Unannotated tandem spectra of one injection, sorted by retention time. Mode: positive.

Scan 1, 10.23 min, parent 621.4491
[540.0040, 100]|[621.4479, 90]|[477.9885, 40]|[558.0167, 34]|[618.5010, 20]|[558.4839, 20]|[393.9630, 19]|[475.9870, 15]|[455.9827, 14]|[159.0965, 13]|[369.2352, 13]|[147.0953, 12]|[269.2127, 12]|[161.1115, 12]|[619.4690, 11]|[619.5059, 11]|[413.9734, 10]|[331.9443, 10]

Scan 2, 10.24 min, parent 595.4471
[595.4462, 100]|[309.2079, 74]|[310.2130, 22]|[499.3723, 8]|[593.4449, 6]|[341.1999, 6]|[579.4371, 5]|[308.2022, 4]|[311.2197, 4]|[531.4363, 3]|[339.1829, 3]|[592.4431, 3]|[580.4416, 2]|[325.1999, 2]|[342.2056, 2]|[343.2139, 2]|[541.3872, 2]|[537.4213, 1]

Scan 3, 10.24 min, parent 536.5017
[262.2399, 100]|[263.2428, 21]|[280.2503, 16]|[250.2386, 6]|[281.2535, 5]|[533.4490, 3]|[94.0372, 3]|[256.2496, 3]|[282.2653, 3]|[518.4919, 3]|[264.2497, 3]|[119.0606, 2]|[534.4557, 2]|[251.2398, 2]|[121.0748, 2]|[133.0773, 2]|[105.0429, 2]|[519.4900, 1]

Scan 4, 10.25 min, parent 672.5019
[416.2530, 100]|[672.5003, 90]|[352.2520, 43]|[608.5007, 25]|[417.2577, 23]|[609.5038, 16]|[353.2580, 11]|[218.1355, 10]|[670.5563, 8]|[418.2546, 7]|[669.5084, 6]|[610.5018, 3]|[284.1868, 3]|[354.2646, 3]|[150.0669, 2]|[611.4951, 2]|[377.3004, 2]|[613.4763, 2]

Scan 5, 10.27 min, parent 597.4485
[597.4491, 100]|[595.4460, 49]|[579.4377, 38]|[580.4407, 19]|[341.1988, 16]|[309.2078, 13]|[310.2144, 10]|[213.1094, 6]|[342.2037, 6]|[343.2144, 5]|[323.1878, 5]|[581.4430, 5]|[283.1534, 5]|[499.3731, 5]|[594.5472, 4]|[308.2008, 4]|[285.1701, 4]|[325.2019, 4]

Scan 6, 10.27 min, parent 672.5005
[672.5009, 100]|[416.2536, 61]|[352.2529, 37]|[608.4998, 31]|[417.2561, 18]|[609.5034, 12]|[353.2570, 9]|[218.1362, 8]|[670.5672, 6]|[669.5022, 5]|[418.2503, 4]|[354.2653, 4]|[610.5092, 3]|[669.5398, 3]|[670.5145, 3]|[150.0676, 2]|[284.1876, 2]|[355.2201, 2]

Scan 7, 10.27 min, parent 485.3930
[485.3913, 100]|[113.0704, 6]|[123.0193, 5]|[241.1812, 4]|[124.0191, 3]|[91.0263, 3]|[123.0515, 3]|[177.1125, 3]|[482.4857, 3]|[483.3727, 3]

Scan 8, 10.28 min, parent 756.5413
[756.5408, 100]|[753.5428, 27]|[320.1390, 10]|[754.5479, 9]|[696.5192, 9]|[644.4186, 8]|[184.0568, 6]|[584.3862, 5]|[752.5429, 4]|[697.5269, 4]|[302.1255, 3]|[498.3103, 3]|[645.4202, 3]|[256.1190, 3]|[499.3117, 3]|[497.3057, 2]|[97.0728, 2]|[161.1146, 2]

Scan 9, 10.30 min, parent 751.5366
[751.5353, 100]|[497.3052, 15]|[495.2902, 6]|[749.5535, 5]|[498.3085, 4]|[496.2930, 2]|[313.2628, 2]|[184.0542, 1]|[748.5453, 1]|[581.4481, 1]|[239.2219, 1]|[320.1370, 1]|[696.5201, 1]|[311.2483, 1]|[499.3104, 1]|[383.3604, 1]|[274.1320, 1]|[475.3239, 1]

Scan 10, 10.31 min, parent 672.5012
[672.4996, 100]|[416.2541, 69]|[352.2530, 44]|[670.5026, 39]|[608.5005, 28]|[417.2584, 20]|[669.5026, 18]|[353.2588, 11]|[609.5069, 10]|[558.3715, 8]|[613.4556, 8]|[218.1344, 7]|[629.3787, 5]|[611.4449, 4]|[355.2133, 4]|[630.3809, 4]|[418.2515, 4]|[669.3367, 3]

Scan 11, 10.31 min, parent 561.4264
[561.4269, 100]|[559.4296, 10]|[267.1963, 8]|[147.0947, 7]|[285.2110, 7]|[559.5143, 6]|[145.0782, 5]|[107.0585, 5]|[303.2228, 5]|[173.1122, 5]|[159.0954, 5]|[559.3838, 4]|[227.1648, 4]|[558.4538, 4]|[175.1300, 4]|[171.0985, 4]|[135.0940, 4]|[558.4836, 4]

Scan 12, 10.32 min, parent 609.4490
[609.4489, 100]|[353.1999, 24]|[354.2045, 6]|[355.2137, 1]|[607.4403, 1]|[351.1835, 1]|[341.2008, 1]|[159.0966, 1]|[147.0952, 1]|[121.0775, 1]|[549.4239, 1]

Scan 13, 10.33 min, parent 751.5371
[751.5363, 100]|[581.4537, 78]|[582.4557, 32]|[749.5541, 17]|[748.5654, 10]|[361.2690, 10]|[495.2913, 9]|[383.3587, 8]|[497.3015, 8]|[580.4386, 8]|[321.3053, 6]|[320.1383, 5]|[583.4596, 5]|[184.0542, 4]|[147.0959, 4]|[497.3569, 4]|[325.2044, 4]|[307.2898, 3]

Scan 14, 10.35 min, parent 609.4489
[609.4487, 100]|[353.2004, 21]|[354.2042, 5]|[549.4230, 1]|[355.2115, 1]|[133.0776, 1]|[607.4656, 1]

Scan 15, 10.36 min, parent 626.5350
[626.5355, 100]|[623.4633, 21]|[623.0340, 15]|[624.4704, 13]|[99.0167, 13]|[624.5209, 13]|[311.2108, 11]|[84.9990, 10]|[624.0339, 7]|[297.1950, 6]|[144.0801, 6]|[563.4416, 6]|[323.1860, 4]|[327.2173, 4]|[607.4635, 4]|[371.2499, 4]|[567.4692, 4]|[341.2001, 3]

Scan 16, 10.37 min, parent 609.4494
[609.4485, 100]|[353.2000, 26]|[549.4276, 8]|[354.2039, 6]|[607.4348, 6]|[355.2138, 3]|[550.4272, 2]|[133.0775, 1]|[225.1485, 1]|[145.0782, 1]|[351.1840, 1]|[606.4783, 1]|[173.1123, 1]|[107.0607, 1]|[143.0619, 1]|[325.2049, 1]|[199.1320, 1]|[119.0596, 1]

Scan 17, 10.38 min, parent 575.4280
[575.4270, 100]|[463.2980, 22]|[573.4491, 11]|[464.3015, 7]|[323.1861, 6]|[351.1674, 4]|[321.1710, 3]|[191.0105, 2]|[282.2668, 2]|[352.1775, 2]|[465.3098, 2]|[573.3969, 2]|[572.4811, 2]|[121.0773, 2]|[333.1616, 2]|[149.1108, 1]|[171.0961, 1]|[133.0752, 1]

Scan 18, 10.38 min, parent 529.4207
[529.4204, 100]|[212.1497, 9]|[527.4071, 6]|[271.1473, 3]|[273.1732, 2]|[276.2523, 2]|[69.0384, 1]|[242.1759, 1]|[274.2093, 1]|[364.2881, 1]|[179.0932, 1]

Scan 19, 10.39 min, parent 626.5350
[626.5338, 100]|[623.4642, 41]|[624.4698, 31]|[99.0167, 12]|[623.0339, 11]|[311.2158, 10]|[84.9996, 10]|[563.4432, 10]|[323.1863, 9]|[564.4511, 6]|[297.1960, 6]|[567.4700, 6]|[367.2204, 6]|[624.0411, 5]|[307.1889, 4]|[343.2167, 3]|[121.0771, 3]|[369.2343, 3]

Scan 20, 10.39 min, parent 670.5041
[670.5029, 100]|[667.5109, 41]|[668.5404, 31]|[558.3773, 18]|[446.2443, 9]|[560.4992, 8]|[383.2096, 7]|[355.1771, 7]|[147.9924, 7]|[542.4886, 7]|[559.3776, 6]|[417.3043, 5]|[411.2609, 5]|[609.4880, 5]|[416.2535, 5]|[611.4555, 4]|[607.4702, 4]|[141.0313, 4]

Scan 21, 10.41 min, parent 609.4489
[609.4490, 100]|[353.2011, 26]|[354.2049, 6]|[607.4658, 3]|[225.1481, 3]|[133.0777, 3]|[253.1808, 3]|[145.0799, 2]|[159.0966, 2]|[157.0801, 2]|[213.1459, 2]|[121.0775, 2]|[107.0592, 2]|[325.2022, 2]|[173.1131, 2]|[199.1318, 2]|[341.1975, 2]|[211.1304, 2]

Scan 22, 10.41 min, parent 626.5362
[626.5359, 100]|[623.4652, 86]|[624.4682, 53]|[84.9995, 16]|[563.4410, 13]|[323.1886, 10]|[311.2107, 9]|[623.0322, 9]|[99.0165, 8]|[564.4465, 7]|[297.1940, 6]|[367.2156, 5]|[144.0798, 4]|[341.2009, 3]|[624.0385, 3]|[191.1609, 3]|[307.1941, 3]|[177.1441, 3]

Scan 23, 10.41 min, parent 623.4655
[623.4647, 100]|[563.4426, 13]|[540.0032, 10]|[84.9995, 9]|[311.2109, 6]|[564.4468, 6]|[367.2165, 6]|[323.1887, 6]|[477.9860, 4]|[393.9637, 3]|[621.4485, 3]|[341.1988, 3]|[297.1953, 3]|[99.0175, 3]|[558.0162, 3]|[565.4510, 3]|[307.1924, 2]|[413.9679, 2]

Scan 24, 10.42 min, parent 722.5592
[722.5591, 100]|[469.3111, 22]|[104.0802, 18]|[132.0782, 8]|[470.3135, 5]|[720.5346, 4]|[719.5136, 2]|[666.5380, 2]|[178.0885, 1]|[184.0538, 1]|[466.3193, 1]|[86.0687, 1]|[593.5156, 1]|[472.3647, 1]|[377.2913, 1]|[467.3127, 1]|[105.0839, 1]|[495.2674, 1]

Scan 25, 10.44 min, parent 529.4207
[529.4203, 100]|[429.3276, 8]|[527.4092, 3]|[430.3314, 2]|[270.2198, 2]|[490.4621, 2]|[276.2564, 2]|[403.3138, 2]|[135.0919, 2]|[139.0954, 2]|[513.4279, 1]|[264.2578, 1]|[491.4619, 1]|[235.1822, 1]|[159.0953, 1]|[333.2652, 1]|[256.2423, 1]|[149.1111, 1]

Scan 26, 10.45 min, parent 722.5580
[722.5581, 100]|[469.3094, 48]|[104.0807, 14]|[132.0787, 8]|[470.3149, 7]|[719.5593, 3]|[666.5396, 3]|[720.5425, 3]|[593.5100, 2]|[184.0537, 2]|[178.0867, 2]|[466.3172, 2]|[467.3123, 2]|[337.2652, 2]|[471.3179, 1]|[105.0834, 1]|[337.3256, 1]|[667.5460, 1]

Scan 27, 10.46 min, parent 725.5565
[725.5561, 100]|[722.5582, 77]|[723.5620, 46]|[469.3099, 40]|[104.0806, 18]|[132.0789, 10]|[470.3125, 10]|[666.5474, 7]|[667.5562, 3]|[178.0878, 3]|[337.2616, 2]|[441.2887, 2]|[466.3078, 2]|[593.5125, 1]|[147.0913, 1]|[240.1232, 1]|[471.3114, 1]|[243.1946, 1]

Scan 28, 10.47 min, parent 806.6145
[806.6152, 100]|[184.0556, 1]|[804.5845, 1]|[803.5906, 1]

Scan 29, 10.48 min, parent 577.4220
[577.4213, 100]|[325.2052, 1]|[321.1729, 1]|[575.4563, 1]|[323.1872, 1]

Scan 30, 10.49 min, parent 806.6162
[806.6153, 100]|[184.0540, 1]|[738.5862, 1]|[804.5976, 1]

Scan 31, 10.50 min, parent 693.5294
[693.5295, 100]|[411.2644, 3]|[412.2708, 1]|[691.4644, 1]|[332.2870, 1]|[691.4997, 1]|[353.2220, 1]|[440.2770, 1]

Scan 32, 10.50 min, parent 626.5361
[623.4650, 100]|[624.4689, 66]|[626.5349, 43]|[367.2164, 18]|[84.9998, 7]|[368.2205, 5]|[311.2098, 4]|[99.0160, 3]|[623.0311, 3]|[327.2192, 2]|[563.4413, 2]|[297.1940, 2]|[147.0943, 2]|[369.2256, 1]|[307.1931, 1]|[564.4438, 1]|[144.0800, 1]

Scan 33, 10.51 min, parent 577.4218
[577.4213, 100]|[325.2030, 2]|[575.4261, 1]|[321.1732, 1]|[323.1869, 1]

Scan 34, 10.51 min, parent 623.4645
[623.4651, 100]|[367.2175, 16]|[540.0037, 7]|[368.2196, 4]|[84.9993, 4]|[558.0115, 3]|[563.4394, 3]|[477.9834, 2]|[99.0173, 2]|[311.2137, 2]|[564.4464, 2]|[297.1952, 1]|[565.4540, 1]|[455.9840, 1]|[147.0955, 1]|[393.9636, 1]|[475.9897, 1]|[369.2265, 1]

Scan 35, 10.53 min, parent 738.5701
[738.5688, 100]|[614.5482, 35]|[482.3242, 30]|[358.2996, 22]|[615.5504, 16]|[483.3258, 8]|[315.1826, 6]|[359.3043, 6]|[663.5213, 5]|[408.2826, 3]|[616.5519, 3]|[664.5312, 3]|[407.2785, 2]|[333.1973, 2]|[484.3224, 2]|[735.5583, 2]|[735.5150, 2]|[360.3137, 2]

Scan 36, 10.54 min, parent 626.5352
[626.5356, 100]|[623.4642, 70]|[624.4693, 43]|[367.2188, 21]|[560.5020, 15]|[85.0000, 15]|[99.0171, 14]|[623.0267, 11]|[311.2127, 9]|[368.2192, 6]|[297.1950, 6]|[371.2449, 4]|[565.4529, 4]|[563.4484, 4]|[369.2250, 4]|[95.0573, 3]|[561.4938, 3]|[145.0794, 3]

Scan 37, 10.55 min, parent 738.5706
[738.5689, 100]|[614.5473, 42]|[482.3238, 26]|[358.3023, 21]|[615.5505, 15]|[315.1818, 10]|[483.3293, 6]|[359.3047, 6]|[333.1969, 5]|[664.5291, 5]|[735.5017, 4]|[663.5243, 4]|[407.2764, 4]|[735.5606, 3]|[331.1785, 3]|[408.2891, 3]|[614.4608, 2]|[616.5546, 2]

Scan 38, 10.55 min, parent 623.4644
[623.4645, 100]|[540.0043, 17]|[367.2155, 17]|[621.4494, 13]|[84.9993, 11]|[99.0171, 10]|[311.2121, 8]|[477.9841, 6]|[558.0150, 5]|[393.9613, 5]|[560.5001, 5]|[563.4437, 4]|[475.9893, 4]|[368.2180, 4]|[455.9858, 3]|[565.4575, 3]|[369.2322, 3]|[415.9643, 3]

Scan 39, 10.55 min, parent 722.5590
[722.5592, 100]|[104.0804, 18]|[132.0783, 9]|[720.5421, 6]|[469.3094, 4]|[666.5426, 3]|[719.5347, 3]|[608.4219, 2]|[472.3628, 2]|[178.0875, 2]|[600.5269, 1]|[685.4460, 1]|[337.3193, 1]|[184.0536, 1]|[664.5302, 1]|[496.2885, 1]|[466.3231, 1]|[468.3104, 1]

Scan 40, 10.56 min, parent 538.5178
[264.2558, 100]|[265.2588, 21]|[282.2669, 16]|[252.2552, 11]|[283.2705, 3]|[520.5067, 2]|[256.2519, 2]|[253.2582, 2]|[266.2607, 2]|[536.6111, 2]|[502.4969, 1]|[95.0566, 1]

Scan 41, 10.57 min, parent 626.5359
[623.4651, 100]|[626.5358, 93]|[560.4993, 54]|[624.4674, 50]|[561.5024, 14]|[84.9991, 14]|[99.0173, 11]|[623.0334, 9]|[311.2092, 9]|[367.2199, 6]|[297.1959, 5]|[565.4557, 4]|[563.4407, 3]|[312.2162, 3]|[369.2328, 3]|[567.4742, 3]|[239.2215, 3]|[371.2464, 3]

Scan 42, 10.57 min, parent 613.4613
[613.4666, 100]|[611.4635, 97]|[610.4886, 34]|[355.2152, 21]|[357.2298, 17]|[309.2076, 5]|[356.2184, 5]|[358.2357, 4]|[159.0958, 4]|[173.1137, 3]|[327.2204, 3]|[85.0006, 3]|[359.2234, 3]|[326.2086, 2]|[107.0583, 2]|[119.0609, 2]|[557.4537, 2]|[325.2034, 2]

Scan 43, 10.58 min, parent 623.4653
[623.4639, 100]|[621.4487, 32]|[540.0040, 15]|[560.4990, 8]|[99.0172, 7]|[84.9997, 6]|[311.2107, 5]|[367.2173, 5]|[558.0155, 4]|[565.4559, 4]|[477.9833, 4]|[393.9631, 3]|[475.9875, 3]|[415.9653, 2]|[369.2299, 2]|[455.9778, 2]|[339.1831, 2]|[309.2088, 2]

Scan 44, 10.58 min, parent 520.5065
[264.2550, 100]|[265.2582, 16]|[282.2669, 14]|[252.2548, 11]|[518.4496, 4]|[283.2715, 3]|[500.4834, 2]|[518.3620, 2]|[266.2635, 2]|[517.3569, 2]|[520.5031, 1]|[107.0583, 1]|[253.2545, 1]|[256.2520, 1]|[268.1979, 1]|[280.2529, 1]|[270.3048, 1]|[502.5081, 1]

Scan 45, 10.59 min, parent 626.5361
[626.5357, 100]|[623.4639, 88]|[624.4681, 52]|[560.5001, 20]|[99.0171, 15]|[84.9999, 12]|[311.2127, 10]|[623.0349, 8]|[561.5021, 7]|[369.2318, 7]|[367.2162, 6]|[371.2481, 5]|[563.4413, 5]|[297.1944, 4]|[239.2218, 4]|[565.4528, 4]|[567.4651, 4]|[624.0342, 3]

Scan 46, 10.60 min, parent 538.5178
[264.2556, 100]|[265.2584, 21]|[282.2680, 17]|[252.2543, 10]|[536.6096, 5]|[283.2711, 3]|[253.2582, 3]|[520.5082, 3]|[536.5724, 2]|[266.2642, 2]|[256.2519, 1]|[536.4135, 1]|[502.4890, 1]

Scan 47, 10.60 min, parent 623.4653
[621.4500, 100]|[623.4628, 95]|[540.0054, 19]|[84.9995, 12]|[99.0168, 10]|[367.2171, 7]|[311.2113, 6]|[477.9860, 6]|[558.0136, 5]|[371.2480, 5]|[393.9633, 4]|[455.9817, 4]|[238.0905, 4]|[369.2300, 3]|[289.9304, 3]|[560.4986, 3]|[331.9467, 3]|[475.9950, 3]

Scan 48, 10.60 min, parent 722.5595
[722.5590, 100]|[104.0805, 23]|[666.5451, 22]|[132.0775, 6]|[667.5458, 5]|[720.5450, 4]|[719.5250, 3]|[469.3137, 3]|[178.0869, 2]|[133.0795, 2]|[255.2000, 1]|[105.0851, 1]|[97.0762, 1]|[664.5197, 1]|[472.3644, 1]|[147.0942, 1]|[149.1113, 1]|[119.0617, 1]

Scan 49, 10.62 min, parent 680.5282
[680.5281, 100]|[424.2805, 32]|[616.5284, 29]|[360.2796, 16]|[617.5327, 12]|[425.2827, 9]|[325.2043, 5]|[361.2846, 5]|[362.2941, 4]|[609.4840, 3]|[678.5618, 3]|[426.2810, 3]|[613.4751, 3]|[399.2430, 3]|[618.5405, 2]|[677.5222, 2]|[545.4863, 2]|[138.0292, 2]

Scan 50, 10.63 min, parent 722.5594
[722.5602, 100]|[104.0805, 19]|[132.0787, 11]|[666.5439, 5]|[720.5535, 4]|[178.0895, 3]|[667.5432, 2]|[719.5341, 2]|[685.4370, 2]|[466.3108, 2]|[469.3130, 1]|[86.0662, 1]|[105.0836, 1]|[133.0802, 1]|[251.1083, 1]|[472.3795, 1]|[184.0532, 1]|[719.4460, 1]

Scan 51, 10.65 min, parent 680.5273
[680.5276, 100]|[424.2807, 31]|[616.5264, 29]|[360.2791, 16]|[617.5312, 14]|[425.2832, 9]|[609.4856, 8]|[677.4561, 7]|[325.2046, 7]|[610.4885, 5]|[677.5379, 5]|[362.2934, 4]|[678.4515, 3]|[361.2819, 3]|[618.5340, 2]|[678.5470, 2]|[326.2097, 2]|[545.4913, 2]

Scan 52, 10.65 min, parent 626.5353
[626.5339, 100]|[369.2318, 42]|[623.4656, 15]|[84.9993, 14]|[99.0173, 12]|[624.4692, 12]|[623.0311, 9]|[370.2373, 9]|[311.2100, 8]|[565.4594, 8]|[624.5243, 7]|[624.0351, 4]|[567.4693, 4]|[569.4843, 3]|[563.4380, 3]|[309.2088, 3]|[560.4979, 3]|[312.2211, 3]

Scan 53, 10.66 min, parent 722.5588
[722.5585, 100]|[104.0806, 19]|[132.0781, 6]|[720.5280, 3]|[178.0879, 2]|[719.5309, 2]|[466.3116, 2]|[720.5819, 2]|[142.0642, 2]|[133.0788, 2]|[666.5386, 1]|[149.1092, 1]|[469.3117, 1]|[105.0834, 1]|[184.0522, 1]|[472.3492, 1]|[86.0665, 1]|[685.4413, 1]

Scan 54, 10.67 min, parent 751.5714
[751.5720, 100]|[469.3088, 3]|[748.5745, 2]|[749.5809, 2]|[470.3127, 1]

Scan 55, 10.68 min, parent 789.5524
[789.5519, 100]|[786.5867, 14]|[787.5897, 11]|[729.5292, 11]|[279.0735, 9]|[297.0851, 7]|[677.4248, 6]|[617.4037, 5]|[730.5333, 5]|[207.0833, 2]|[674.4616, 2]|[353.1508, 2]|[731.5287, 2]|[280.0798, 2]|[251.0737, 2]|[678.4394, 2]|[235.0818, 2]|[233.0654, 1]

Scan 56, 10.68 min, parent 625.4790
[625.4803, 100]|[622.0281, 54]|[369.2316, 45]|[623.0304, 13]|[623.4667, 12]|[84.9992, 10]|[565.4570, 9]|[370.2346, 9]|[99.0170, 8]|[540.0027, 6]|[311.2104, 5]|[566.4601, 4]|[192.0919, 4]|[527.4048, 3]|[309.2082, 3]|[371.2409, 3]|[567.4674, 3]|[558.0170, 3]

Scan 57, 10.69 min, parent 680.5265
[680.5268, 100]|[424.2789, 27]|[616.5286, 27]|[360.2799, 14]|[617.5278, 13]|[677.4499, 9]|[425.2845, 8]|[677.5164, 6]|[678.4555, 6]|[678.5609, 5]|[678.5217, 5]|[361.2834, 5]|[362.2949, 4]|[618.5335, 3]|[609.4791, 3]|[610.4941, 2]|[545.4893, 2]|[426.2841, 2]

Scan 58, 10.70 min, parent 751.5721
[751.5725, 100]|[748.5740, 4]|[469.3117, 3]|[749.5815, 2]|[748.6251, 2]|[104.0794, 1]|[749.5197, 1]|[709.5281, 1]|[470.3133, 1]|[361.2672, 1]|[747.6332, 1]

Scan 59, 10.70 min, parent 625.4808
[625.4809, 100]|[622.0293, 57]|[623.4642, 14]|[623.0332, 14]|[369.2328, 12]|[565.4575, 12]|[84.9992, 9]|[99.0171, 9]|[311.2097, 7]|[540.0016, 6]|[370.2326, 4]|[527.4054, 4]|[566.4564, 4]|[477.9851, 3]|[297.1935, 3]|[563.4415, 2]|[312.2166, 2]|[371.2460, 2]

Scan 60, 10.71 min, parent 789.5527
[789.5526, 100]|[786.5892, 14]|[729.5303, 13]|[279.0737, 12]|[787.5967, 9]|[297.0859, 9]|[730.5293, 5]|[677.4258, 5]|[617.4107, 4]|[251.0780, 3]|[298.0882, 3]|[353.1511, 2]|[207.0830, 2]|[235.0805, 2]|[280.0769, 2]|[674.4676, 2]|[731.5342, 2]|[261.0648, 2]

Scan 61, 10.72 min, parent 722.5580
[722.5579, 100]|[104.0800, 18]|[132.0786, 8]|[178.0881, 3]|[105.0809, 2]|[719.5214, 2]|[472.3533, 2]|[666.5419, 2]|[466.3080, 2]|[720.5941, 1]|[720.5319, 1]|[685.4234, 1]|[355.1802, 1]|[142.0641, 1]|[401.2038, 1]|[421.3263, 1]|[587.4640, 1]|[383.3533, 1]

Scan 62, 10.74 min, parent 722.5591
[722.5594, 100]|[104.0807, 18]|[132.0786, 7]|[142.0624, 2]|[719.5591, 2]|[587.4644, 2]|[685.4363, 2]|[720.5674, 2]|[178.0865, 2]|[720.5283, 1]|[105.0827, 1]|[184.0543, 1]|[466.3097, 1]|[465.3152, 1]|[215.1622, 1]|[686.4509, 1]|[133.0800, 1]|[472.3591, 1]

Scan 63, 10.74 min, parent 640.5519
[640.5505, 100]|[638.5374, 29]|[297.1961, 17]|[84.9994, 14]|[637.4806, 5]|[112.0502, 5]|[177.1444, 5]|[144.0784, 5]|[195.1528, 4]|[298.2002, 4]|[295.1798, 4]|[193.1419, 3]|[95.0578, 3]|[323.2117, 3]|[97.0737, 2]|[121.0778, 2]|[285.2670, 2]|[356.2741, 2]

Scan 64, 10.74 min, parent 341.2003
[341.2005, 100]|[339.1842, 14]|[121.0776, 6]|[241.1861, 5]

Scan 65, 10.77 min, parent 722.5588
[722.5594, 100]|[104.0805, 16]|[132.0786, 7]|[720.5849, 1]|[178.0860, 1]|[105.0838, 1]|[466.3132, 1]|[472.3633, 1]|[719.5637, 1]|[142.0637, 1]|[685.4331, 1]|[467.3266, 1]|[133.0825, 1]|[370.3416, 1]|[565.5504, 1]|[678.5640, 1]

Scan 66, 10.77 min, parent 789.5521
[789.5527, 100]|[279.0735, 37]|[297.0855, 21]|[729.5275, 10]|[787.5809, 7]|[786.5891, 6]|[251.0765, 6]|[233.0656, 5]|[298.0889, 5]|[677.4276, 4]|[280.0788, 4]|[730.5277, 3]|[261.0624, 3]|[353.1516, 3]|[617.4062, 3]|[205.0694, 3]|[618.4078, 2]|[269.0882, 2]

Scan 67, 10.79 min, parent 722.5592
[722.5588, 100]|[104.0806, 19]|[132.0783, 9]|[178.0889, 2]|[466.3134, 1]|[142.0628, 1]|[720.5555, 1]|[685.4395, 1]|[719.5600, 1]|[105.0838, 1]|[472.3535, 1]|[133.0806, 1]|[719.5095, 1]|[253.0575, 1]

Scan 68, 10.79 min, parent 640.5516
[640.5500, 100]|[638.5352, 28]|[297.1943, 19]|[84.9993, 16]|[637.4912, 6]|[195.1566, 6]|[177.1441, 5]|[285.2686, 5]|[267.2550, 4]|[295.1773, 4]|[298.1983, 3]|[144.0793, 2]|[171.0478, 2]|[97.0739, 2]|[109.0745, 2]|[151.1268, 2]|[356.2685, 1]|[323.2161, 1]

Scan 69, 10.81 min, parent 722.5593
[722.5582, 100]|[104.0804, 22]|[132.0780, 9]|[105.0824, 1]|[178.0897, 1]|[472.3568, 1]|[142.0649, 1]|[719.5294, 1]|[133.0805, 1]|[466.3082, 1]|[86.0681, 1]|[720.5594, 1]|[473.3669, 1]|[495.2644, 1]

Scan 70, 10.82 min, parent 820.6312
[820.6317, 100]|[817.6107, 3]|[818.6053, 2]|[184.0539, 2]|[759.5285, 1]|[818.6806, 1]|[635.5369, 1]|[640.5495, 1]|[355.1762, 1]|[753.5711, 1]

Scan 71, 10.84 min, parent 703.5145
[703.5142, 100]|[591.3865, 15]|[592.3919, 6]|[479.2586, 3]|[350.1519, 2]|[286.1325, 1]|[593.3893, 1]|[322.1550, 1]|[462.2802, 1]|[480.2640, 1]|[434.2843, 1]|[701.5355, 1]|[304.1422, 1]|[644.5594, 1]|[700.5596, 1]|[461.2450, 1]|[409.3722, 1]|[97.0739, 1]

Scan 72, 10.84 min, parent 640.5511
[640.5516, 100]|[637.4803, 42]|[638.5338, 27]|[638.4831, 27]|[297.1948, 24]|[84.9994, 16]|[353.2002, 11]|[195.1564, 8]|[298.1984, 5]|[295.1804, 5]|[144.0798, 5]|[177.1463, 5]|[267.2556, 4]|[354.2028, 3]|[285.2671, 2]|[109.0748, 2]|[112.0514, 2]|[81.0394, 2]

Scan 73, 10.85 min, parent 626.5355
[626.5366, 100]|[623.4650, 19]|[84.9999, 16]|[624.4673, 15]|[99.0171, 13]|[563.4437, 12]|[311.2115, 12]|[371.2473, 11]|[624.5276, 6]|[623.0286, 5]|[309.2094, 4]|[312.2179, 3]|[567.4684, 3]|[564.4465, 3]|[209.1728, 3]|[624.0288, 3]|[565.4570, 3]|[191.1618, 3]

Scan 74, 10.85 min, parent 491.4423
[235.1912, 100]|[165.1078, 26]|[253.2033, 19]|[151.0895, 14]|[236.1918, 14]|[179.1237, 13]|[489.2330, 9]|[489.3471, 8]|[254.2082, 7]|[147.0936, 6]|[489.4205, 6]|[137.1075, 6]|[91.0250, 5]|[109.0770, 5]|[489.3016, 5]|[123.0940, 5]|[81.0037, 5]|[95.0210, 5]

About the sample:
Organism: Sarcophyton glaucum
Instrument: maXis
Study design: Extracts of soft corals collected around an island in Indonesia were profiled by LC-MS/MS for molecular networking of diterpenoids such as cembranes. Samples are individual coral colonies plus reference samples, with no experimental intervention.
Material: soft coral, dried
Setting: marine, 5-30 m depth
Method: C18 reverse phase, ESI positive, maXis
Extract: dichloromethane-methanol (1:1)
Study: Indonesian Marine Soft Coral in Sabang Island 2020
